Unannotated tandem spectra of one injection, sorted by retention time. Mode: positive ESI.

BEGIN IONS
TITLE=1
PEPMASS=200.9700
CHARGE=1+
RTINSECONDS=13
200.973 19
191.990 11
190.989 100
172.978 8
163.995 4
162.994 25
153.009 12
141.102 2
134.999 23
129.102 5
120.981 2
102.970 8
84.960 35
72.081 2
END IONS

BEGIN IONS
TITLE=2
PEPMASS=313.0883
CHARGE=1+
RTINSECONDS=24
313.089 100
84.081 4
83.944 3
70.066 4
END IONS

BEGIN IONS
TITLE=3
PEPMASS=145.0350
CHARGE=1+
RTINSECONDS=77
122.019 100
121.966 3
118.037 2
102.970 3
97.008 13
84.960 21
END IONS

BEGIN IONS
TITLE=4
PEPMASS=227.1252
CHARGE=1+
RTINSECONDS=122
227.126 100
203.939 7
167.070 11
162.980 7
END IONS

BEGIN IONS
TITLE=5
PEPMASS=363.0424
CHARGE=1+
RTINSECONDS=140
363.044 38
354.065 5
353.058 100
335.048 30
321.379 4
226.050 9
208.039 26
207.902 4
198.054 5
180.045 9
84.960 4
78.057 3
END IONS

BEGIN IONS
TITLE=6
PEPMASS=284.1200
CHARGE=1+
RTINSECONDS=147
284.119 100
266.143 19
265.142 98
216.752 9
185.834 11
122.030 8
79.895 7
64.905 6
END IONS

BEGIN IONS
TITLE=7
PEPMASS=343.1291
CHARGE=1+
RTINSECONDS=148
343.130 100
312.694 6
301.073 11
181.050 9
166.107 6
158.875 5
END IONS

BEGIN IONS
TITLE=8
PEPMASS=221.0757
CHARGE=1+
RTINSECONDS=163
221.076 100
153.088 7
122.047 7
120.987 68
85.037 6
71.100 6
62.982 12
END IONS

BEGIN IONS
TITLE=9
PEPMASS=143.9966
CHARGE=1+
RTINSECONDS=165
134.013 7
122.019 73
121.966 2
120.981 11
120.023 35
102.970 29
97.008 15
84.960 100
71.086 5
56.965 2
END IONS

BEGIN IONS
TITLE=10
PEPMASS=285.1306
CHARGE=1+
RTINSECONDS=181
285.131 100
211.096 11
105.138 5
57.034 25
END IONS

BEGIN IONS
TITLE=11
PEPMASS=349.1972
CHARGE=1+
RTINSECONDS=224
349.199 100
308.115 7
292.213 6
224.127 12
209.855 6
163.142 5
148.007 5
END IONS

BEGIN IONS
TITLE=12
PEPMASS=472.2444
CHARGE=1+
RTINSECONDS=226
347.160 25
303.170 25
207.853 5
180.102 100
167.162 4
113.904 4
111.073 5
109.101 5
77.885 4
56.893 4
END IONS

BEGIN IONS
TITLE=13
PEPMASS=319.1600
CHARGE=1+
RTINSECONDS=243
273.160 25
231.149 6
199.864 6
194.081 9
166.086 100
148.075 67
121.066 5
69.925 5
END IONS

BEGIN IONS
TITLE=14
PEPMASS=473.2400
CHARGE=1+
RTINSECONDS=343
473.239 4
449.259 14
437.262 16
431.247 14
413.236 6
386.203 4
296.046 4
80.948 100
59.965 3
53.002 3
END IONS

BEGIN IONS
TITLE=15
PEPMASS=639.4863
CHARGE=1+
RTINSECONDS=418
639.478 6
615.613 4
423.454 4
375.241 5
357.231 71
345.721 4
340.224 6
339.220 100
321.209 44
138.142 3
END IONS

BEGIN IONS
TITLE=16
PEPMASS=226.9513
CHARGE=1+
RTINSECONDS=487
125.096 5
90.977 100
END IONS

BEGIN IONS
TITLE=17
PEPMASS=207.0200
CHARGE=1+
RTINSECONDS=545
184.002 13
166.097 3
165.991 6
165.113 11
156.990 2
148.087 5
133.975 40
131.974 2
124.087 5
116.972 6
115.964 100
113.964 7
END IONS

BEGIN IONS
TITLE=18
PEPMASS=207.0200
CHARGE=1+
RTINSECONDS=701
184.002 9
165.114 18
133.974 41
115.964 100
END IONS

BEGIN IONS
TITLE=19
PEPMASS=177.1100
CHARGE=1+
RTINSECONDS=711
177.114 22
171.947 15
160.087 2
154.937 3
153.937 100
136.087 3
135.926 34
118.967 6
116.972 5
94.900 16
END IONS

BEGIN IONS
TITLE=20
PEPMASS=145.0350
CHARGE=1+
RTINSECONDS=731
140.030 3
122.019 100
121.966 44
104.009 3
103.955 4
102.970 4
97.007 10
84.960 20
62.929 10
END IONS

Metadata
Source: Homo sapiens
Mass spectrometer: Q Exactive
Sample: extract: ethanol-water (9:1); material: stool; method: C18 reverse phase, positive mode, Q Exactive; time: visit 2; treatment: sleep restriction/sleep loss
Project: ONR Primary - Stool
